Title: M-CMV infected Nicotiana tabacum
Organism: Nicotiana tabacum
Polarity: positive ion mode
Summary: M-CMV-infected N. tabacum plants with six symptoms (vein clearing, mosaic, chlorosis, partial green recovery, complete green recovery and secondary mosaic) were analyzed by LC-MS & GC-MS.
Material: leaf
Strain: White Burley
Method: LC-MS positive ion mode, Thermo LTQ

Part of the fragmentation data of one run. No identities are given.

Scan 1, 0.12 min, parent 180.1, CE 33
m/z	relative abundance
132.0	87
133.0	765
134.0	848
135.0	235
146.8	41
151.0	44
161.0	108
162.0	197
163.1	1000

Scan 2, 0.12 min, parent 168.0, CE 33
m/z	relative abundance
120.9	308
121.9	151
123.0	46
134.8	60
139.1	96
140.1	128
149.0	221
149.9	1000
151.1	337

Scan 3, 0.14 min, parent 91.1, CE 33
m/z	relative abundance
61.8	13
72.8	256
90.9	1000

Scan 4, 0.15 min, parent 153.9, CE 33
m/z	relative abundance
106.9	53
109.0	54
124.9	42
134.9	211
135.8	1000
137.0	49

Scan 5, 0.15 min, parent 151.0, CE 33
m/z	relative abundance
89.0	49
104.9	42
106.7	53
109.0	58
122.0	130
123.0	1000
124.1	108
131.8	746
132.9	416
151.0	305

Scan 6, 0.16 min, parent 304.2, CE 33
m/z	relative abundance
199.2	131
286.0	59
286.8	1000

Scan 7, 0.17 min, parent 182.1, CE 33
m/z	relative abundance
133.1	478
134.1	1000
135.0	372
136.1	54
163.1	80
164.0	333
165.1	51

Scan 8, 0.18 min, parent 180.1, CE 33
m/z	relative abundance
132.0	104
133.0	643
133.9	630
135.0	163
150.9	65
161.0	114
162.0	218
163.0	1000

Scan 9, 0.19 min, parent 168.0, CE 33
m/z	relative abundance
121.0	242
122.1	130
134.9	54
138.9	65
140.0	131
148.9	216
149.8	1000
151.0	416

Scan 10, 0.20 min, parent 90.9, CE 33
m/z	relative abundance
61.7	16
62.9	8
72.9	188
90.8	1000

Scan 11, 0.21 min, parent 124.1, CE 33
m/z	relative abundance
67.8	71
106.0	60
107.0	1000
123.8	500

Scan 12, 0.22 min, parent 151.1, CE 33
m/z	relative abundance
89.0	55
105.0	44
106.9	47
109.0	61
122.0	149
123.0	1000
124.1	160
131.8	709
132.9	418
134.1	44
151.0	364

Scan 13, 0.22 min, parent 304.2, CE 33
m/z	relative abundance
199.2	176
286.4	179
287.0	1000

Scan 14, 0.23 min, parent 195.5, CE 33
m/z	relative abundance
88.9	42
133.0	71
134.0	63
134.9	114
138.1	51
139.0	47
149.1	64
151.0	88
163.0	1000
164.0	334
167.1	59
177.1	595
178.0	283
179.0	93

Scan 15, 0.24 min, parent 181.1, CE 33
m/z	relative abundance
132.1	49
133.1	642
134.0	1000
135.0	299
162.0	82
163.0	398
164.1	59

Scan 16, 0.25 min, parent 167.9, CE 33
m/z	relative abundance
120.9	468
121.9	264
123.0	76
135.0	70
139.0	139
140.1	210
149.0	452
149.9	1000
151.0	478
167.8	41

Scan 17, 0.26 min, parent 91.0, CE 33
m/z	relative abundance
61.8	17
72.9	227
73.9	13
90.9	1000

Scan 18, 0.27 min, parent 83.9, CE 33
m/z	relative abundance
82.8	42
83.8	1000

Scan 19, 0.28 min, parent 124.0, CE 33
m/z	relative abundance
67.8	90
94.9	40
106.5	275
107.1	1000
123.9	770

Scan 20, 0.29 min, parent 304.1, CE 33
m/z	relative abundance
198.9	226
286.3	317
287.0	1000

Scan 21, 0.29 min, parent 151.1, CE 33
m/z	relative abundance
89.0	51
107.1	41
109.1	52
121.9	142
123.0	1000
123.9	165
131.1	56
131.8	538
132.9	418
133.9	51
151.1	303

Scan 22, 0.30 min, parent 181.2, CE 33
m/z	relative abundance
132.2	61
133.1	556
134.1	1000
135.0	324
162.0	81
163.0	271
164.0	56

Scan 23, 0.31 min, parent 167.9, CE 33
m/z	relative abundance
121.0	504
122.0	238
123.0	58
130.0	54
134.9	55
139.0	161
140.1	161
148.9	385
149.8	1000
151.1	425
167.9	43

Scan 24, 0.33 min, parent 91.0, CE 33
m/z	relative abundance
61.9	8
72.9	161
90.8	1000

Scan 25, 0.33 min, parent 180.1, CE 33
m/z	relative abundance
122.8	42
131.9	94
133.0	667
134.0	751
135.0	191
151.1	49
161.0	105
161.9	181
163.1	1000

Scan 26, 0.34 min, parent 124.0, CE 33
m/z	relative abundance
67.9	65
106.0	41
106.9	1000
123.8	650

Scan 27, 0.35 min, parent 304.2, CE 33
m/z	relative abundance
199.0	173
287.0	1000

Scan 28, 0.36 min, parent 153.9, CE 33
m/z	relative abundance
106.9	67
108.9	54
125.0	74
135.1	350
135.8	1000
137.0	55

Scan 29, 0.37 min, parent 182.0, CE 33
m/z	relative abundance
132.9	491
133.9	1000
135.0	422
136.0	70
163.2	99
163.9	191
164.9	44

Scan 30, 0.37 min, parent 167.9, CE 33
m/z	relative abundance
120.9	431
122.0	198
138.8	109
140.0	154
149.0	349
149.9	1000
151.0	500
167.8	44
